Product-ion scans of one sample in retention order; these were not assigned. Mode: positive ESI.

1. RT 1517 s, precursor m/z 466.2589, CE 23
{"mz_values": [170.2170,228.9722,358.2641,384.7848], "intensity_values": [966,999,986,967]}

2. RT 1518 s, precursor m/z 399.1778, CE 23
{"mz_values": [68.0746,81.9287,88.9779,128.9127,319.2779,399.1774], "intensity_values": [23,23,26,21,23,999]}

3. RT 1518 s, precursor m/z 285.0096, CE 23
{"mz_values": [59.9718,241.0672,264.8422], "intensity_values": [964,946,999]}

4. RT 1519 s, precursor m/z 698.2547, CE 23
{"mz_values": [180.9397,228.9617,239.0935,318.6895,369.9030,400.1783,657.8645], "intensity_values": [822,999,974,935,989,824,989]}

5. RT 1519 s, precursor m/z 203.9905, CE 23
{"mz_values": [53.9643,88.0475,170.8493,203.9907], "intensity_values": [114,113,120,999]}

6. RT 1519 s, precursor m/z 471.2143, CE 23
{"mz_values": [153.1789,172.1984,264.0414,279.9906,471.2123], "intensity_values": [162,159,166,190,999]}

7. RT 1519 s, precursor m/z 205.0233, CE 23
{"mz_values": [88.9783,102.0779,131.1380,152.8917,205.0232], "intensity_values": [196,88,90,95,999]}

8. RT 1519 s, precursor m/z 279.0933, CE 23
{"mz_values": [54.9977,87.9103,179.7893,249.0268,279.0932], "intensity_values": [46,49,48,44,999]}

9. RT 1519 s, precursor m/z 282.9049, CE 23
{"mz_values": [51.9613,54.0202,87.1045,98.8892,101.0957,163.0133,202.0895,218.1476,234.2926], "intensity_values": [511,468,535,469,438,485,999,506,462]}

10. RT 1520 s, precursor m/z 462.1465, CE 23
{"mz_values": [60.0503,179.9100,185.0312,223.8781,225.2253,265.2099,401.3628,430.9355], "intensity_values": [924,895,867,898,836,999,997,989]}

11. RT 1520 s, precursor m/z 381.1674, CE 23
{"mz_values": [65.0690,88.0603,116.9031,381.1670], "intensity_values": [77,73,73,999]}

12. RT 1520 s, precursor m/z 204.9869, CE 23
{"mz_values": [88.9783,91.9600,93.1143,119.0471,204.9870], "intensity_values": [237,118,111,126,999]}

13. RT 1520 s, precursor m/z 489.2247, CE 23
{"mz_values": [63.9656,66.2621,71.5900,74.8423,91.1537,100.4242,111.4676,118.0418,118.1867,174.5814,201.3725,205.5788,252.7620], "intensity_values": [823,961,876,876,778,999,932,962,848,957,825,981,989]}

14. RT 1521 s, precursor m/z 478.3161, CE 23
{"mz_values": [83.0650,88.9784,95.9601,114.1495,139.0069,160.1722,176.1925,287.9604,372.0159,417.7437,434.1248,445.8968], "intensity_values": [906,883,903,850,890,989,987,789,798,833,883,999]}

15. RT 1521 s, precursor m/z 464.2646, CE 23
{"mz_values": [146.0262,172.0146,202.0659,209.2281,228.9646,265.0204,269.0594,381.4318,389.8819,392.3903], "intensity_values": [509,546,999,514,753,447,500,479,531,496]}

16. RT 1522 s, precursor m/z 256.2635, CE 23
{"mz_values": [202.0660,256.2633], "intensity_values": [13,999]}

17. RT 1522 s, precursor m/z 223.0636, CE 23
{"mz_values": [60.0795,65.8875,223.0638], "intensity_values": [130,123,999]}

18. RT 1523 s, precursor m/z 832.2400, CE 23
{"mz_values": [107.9671,156.1507,202.0894,239.0954,256.7406,276.8536,281.0514,299.0623,351.1950,355.0697,415.0383,429.0899,503.1088], "intensity_values": [119,96,175,158,107,90,161,399,126,999,144,209,137]}

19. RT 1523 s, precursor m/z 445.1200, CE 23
{"mz_values": [188.0110,202.0659,208.9031,228.9623,264.8571], "intensity_values": [218,463,211,999,297]}

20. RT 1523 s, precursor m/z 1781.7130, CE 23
{"mz_values": [202.0893,228.9562,228.9719,325.6529,368.2047,437.1020,527.5793,677.1646,699.1853,955.5961,967.5836,1011.8790,1036.2665,1694.7471], "intensity_values": [387,449,999,228,241,250,223,280,293,244,248,230,249,226]}

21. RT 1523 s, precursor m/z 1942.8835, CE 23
{"mz_values": [168.0920,184.6989,219.7960,329.7210,435.6489,444.0113,486.3650,488.5870,585.9053,674.1754,822.7115,1079.6648,1318.4718,1664.7410], "intensity_values": [998,927,835,758,821,835,885,814,768,814,746,999,824,946]}

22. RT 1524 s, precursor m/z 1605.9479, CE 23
{"mz_values": [366.1493,367.8859,568.6223,692.9022,774.9949,1035.5955], "intensity_values": [839,712,802,867,999,813]}

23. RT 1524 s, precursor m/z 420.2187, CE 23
{"mz_values": [51.2225,59.7347,71.1871,78.0613,78.8375,190.5153,211.4655,228.9668,231.5582,236.9716,250.4671,303.6106], "intensity_values": [526,525,618,596,528,510,556,999,706,567,545,560]}

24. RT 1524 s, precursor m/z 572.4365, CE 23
{"mz_values": [64.9067,96.0806,98.0566,109.0000,222.9195,245.7636,290.8748,333.8025,371.1247], "intensity_values": [734,879,773,896,805,772,766,879,999]}

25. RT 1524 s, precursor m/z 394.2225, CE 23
{"mz_values": [69.8941,94.8626,115.8393,228.9690], "intensity_values": [744,799,928,999]}

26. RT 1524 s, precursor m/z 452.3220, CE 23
{"mz_values": [153.1492,202.0891,228.9635,246.8710,327.3286,346.1227], "intensity_values": [574,999,687,572,554,543]}

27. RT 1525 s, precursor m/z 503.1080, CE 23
{"mz_values": [149.0450,167.0557,221.0847,281.0512,299.0620,344.9777,382.4568,415.0356], "intensity_values": [525,743,402,766,999,391,379,844]}

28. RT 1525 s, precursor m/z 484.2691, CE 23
{"mz_values": [154.0921,193.1786,258.1532,484.2751], "intensity_values": [341,324,320,999]}

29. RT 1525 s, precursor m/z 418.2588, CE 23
{"mz_values": [97.0000,228.9697,248.0128,328.3120,361.4215], "intensity_values": [418,999,400,407,406]}

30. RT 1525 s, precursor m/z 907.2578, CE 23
{"mz_values": [107.9665,181.8650,201.8146,280.3413,355.0695,401.9474,435.6935,708.4854], "intensity_values": [999,611,725,732,961,768,689,679]}

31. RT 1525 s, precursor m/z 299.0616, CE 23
{"mz_values": [87.1065,110.1356,118.0328,123.1068,137.8956,202.8457,206.7785,225.1271,299.0610], "intensity_values": [702,773,668,676,658,665,783,999,702]}

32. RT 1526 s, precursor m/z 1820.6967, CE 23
{"mz_values": [231.4995,256.5132,407.2681,428.7923,491.9460,498.7191,522.1246,745.7906,1020.1450,1594.4186], "intensity_values": [746,876,998,951,838,801,881,999,979,871]}

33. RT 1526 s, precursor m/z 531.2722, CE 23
{"mz_values": [111.9773,170.1347,181.1488,366.8218,531.2722], "intensity_values": [213,209,250,235,999]}

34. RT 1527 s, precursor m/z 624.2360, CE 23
{"mz_values": [88.9784,92.8663,202.0894,353.2048,399.2846,597.9992], "intensity_values": [619,526,999,547,500,580]}

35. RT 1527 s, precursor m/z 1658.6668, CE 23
{"mz_values": [199.7115,228.9575,228.9731,358.3041,1394.2579], "intensity_values": [310,595,999,294,295]}

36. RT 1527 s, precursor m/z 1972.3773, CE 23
{"mz_values": [152.2985,182.3564,192.4777,284.2047,326.1973,387.9401,454.7352,1243.9618], "intensity_values": [965,903,898,843,960,786,910,999]}

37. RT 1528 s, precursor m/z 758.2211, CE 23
{"mz_values": [149.0447,167.0555,202.0891,221.0844,225.0427,228.9638,239.0952,281.0516,299.0615,355.0692,359.0284,415.0371,429.0888,503.1078], "intensity_values": [89,109,93,136,100,84,174,353,999,460,280,350,621,567]}

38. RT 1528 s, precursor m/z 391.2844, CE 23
{"mz_values": [52.0380,58.0267,73.9871,106.0235,132.1366,163.0825,164.1808,170.8696,186.1800,276.3238,281.0180,357.2440], "intensity_values": [757,906,802,867,875,731,762,930,999,729,822,721]}

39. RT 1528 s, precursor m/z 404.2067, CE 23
{"mz_values": [54.0076,77.9584,142.1590,228.9679,358.8669,395.8222], "intensity_values": [603,664,571,999,542,619]}

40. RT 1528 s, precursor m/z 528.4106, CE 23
{"mz_values": [71.0016,89.0594,93.0345,108.9328,156.9135,228.9556,228.9710], "intensity_values": [186,224,189,184,204,415,999]}

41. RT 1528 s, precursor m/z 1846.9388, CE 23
{"mz_values": [186.2211,199.4658,202.0893,1214.1830], "intensity_values": [954,633,999,647]}

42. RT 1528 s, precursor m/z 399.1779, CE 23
{"mz_values": [60.0532,171.0782,228.9708,266.8607,272.2925,274.2252,317.6922,341.2914,376.1779,399.1774], "intensity_values": [21,22,45,26,20,23,23,21,21,999]}

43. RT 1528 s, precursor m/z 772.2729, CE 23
{"mz_values": [80.9478,92.9733,119.1524,125.1475,202.0895,221.0852,228.9673,321.2458,327.0507,415.1056,440.3052,606.0479], "intensity_values": [917,512,554,596,999,650,834,620,583,610,557,685]}

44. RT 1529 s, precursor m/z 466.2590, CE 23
{"mz_values": [56.9238,71.0091,143.0751,148.9097,202.0894,217.2663,375.4309,382.4382], "intensity_values": [602,452,505,503,999,495,525,559]}

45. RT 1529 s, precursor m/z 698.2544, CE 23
{"mz_values": [102.8847,118.0982,221.0850,228.9655,369.1216,399.9609,468.2971,555.4408,665.7129], "intensity_values": [573,557,736,999,642,577,524,574,512]}

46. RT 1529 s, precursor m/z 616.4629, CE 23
{"mz_values": [97.1261,135.0158,174.8272,228.9642,273.2418,287.9132,300.9167,486.2405,570.2755], "intensity_values": [756,944,774,999,827,776,817,819,823]}

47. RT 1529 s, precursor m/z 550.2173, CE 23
{"mz_values": [95.0424,174.1128,228.9604,228.9732], "intensity_values": [911,896,999,841]}

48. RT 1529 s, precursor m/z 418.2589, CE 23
{"mz_values": [66.0444,100.9971,144.1714,171.1532,172.0261,202.0777], "intensity_values": [177,206,163,174,177,999]}

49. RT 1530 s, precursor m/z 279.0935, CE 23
{"mz_values": [89.9376,95.0214,98.8775,159.1120,196.8705,202.0778,279.0932], "intensity_values": [46,38,45,48,40,182,999]}

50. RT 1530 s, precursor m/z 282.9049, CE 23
{"mz_values": [105.0004,202.0778,210.2013,228.9700], "intensity_values": [147,999,148,253]}

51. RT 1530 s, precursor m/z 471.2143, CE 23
{"mz_values": [78.9856,88.9783,97.9374,202.0780,203.0823,228.9657,312.1161,432.4313,471.2127], "intensity_values": [154,233,132,999,201,705,133,196,831]}

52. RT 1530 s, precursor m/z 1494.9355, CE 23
{"mz_values": [188.0835,202.0780,203.0820,248.0288,659.4261,953.1160], "intensity_values": [181,999,214,209,198,199]}

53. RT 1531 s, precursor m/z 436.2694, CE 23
{"mz_values": [140.8884,202.0773,222.8673,228.9680,233.8562,277.1703,291.9371,338.0035,388.8931], "intensity_values": [187,999,144,196,152,164,166,159,154]}

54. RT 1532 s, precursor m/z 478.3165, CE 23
{"mz_values": [57.9145,100.8778,139.8559,158.1733,202.0777,228.9614,314.3598], "intensity_values": [136,152,157,149,999,204,166]}

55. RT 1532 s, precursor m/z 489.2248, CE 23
{"mz_values": [202.0780,233.1233,306.2008,307.0384,347.0107,400.9854,482.2409,489.2253], "intensity_values": [414,50,65,50,60,88,61,999]}

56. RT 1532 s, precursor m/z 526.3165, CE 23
{"mz_values": [88.9782,112.9694,147.9104,202.0778,207.8066,378.9343,467.9459], "intensity_values": [217,178,178,999,176,161,167]}

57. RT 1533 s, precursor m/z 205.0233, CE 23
{"mz_values": [84.0728,88.9782,194.8348,205.0232], "intensity_values": [74,100,88,999]}

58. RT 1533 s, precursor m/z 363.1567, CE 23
{"mz_values": [63.0574,91.9125,101.9117,154.9665,220.7461,233.0544,269.9049,294.9514,363.1562], "intensity_values": [139,137,141,132,169,167,129,159,999]}

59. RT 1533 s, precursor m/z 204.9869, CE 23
{"mz_values": [88.9784,97.9553,195.1348,204.9869], "intensity_values": [202,119,129,999]}

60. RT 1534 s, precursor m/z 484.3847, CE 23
{"mz_values": [55.9469,65.9578,117.1347,123.8399,159.2096,228.9587,228.9743,231.8635], "intensity_values": [332,300,297,342,332,999,699,304]}

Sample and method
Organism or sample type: Homo sapiens
Instrument: Thermo Orbitrap Exploris 240
Time: 24 hours post infection
Material: cultured fibroblast cells
Treatment: HCMV infection (TB40/E-GFP)
Strain: HFF-hTERT fibroblasts
Sample: sample source: Primary human fibroblast cells (HFF)
Title: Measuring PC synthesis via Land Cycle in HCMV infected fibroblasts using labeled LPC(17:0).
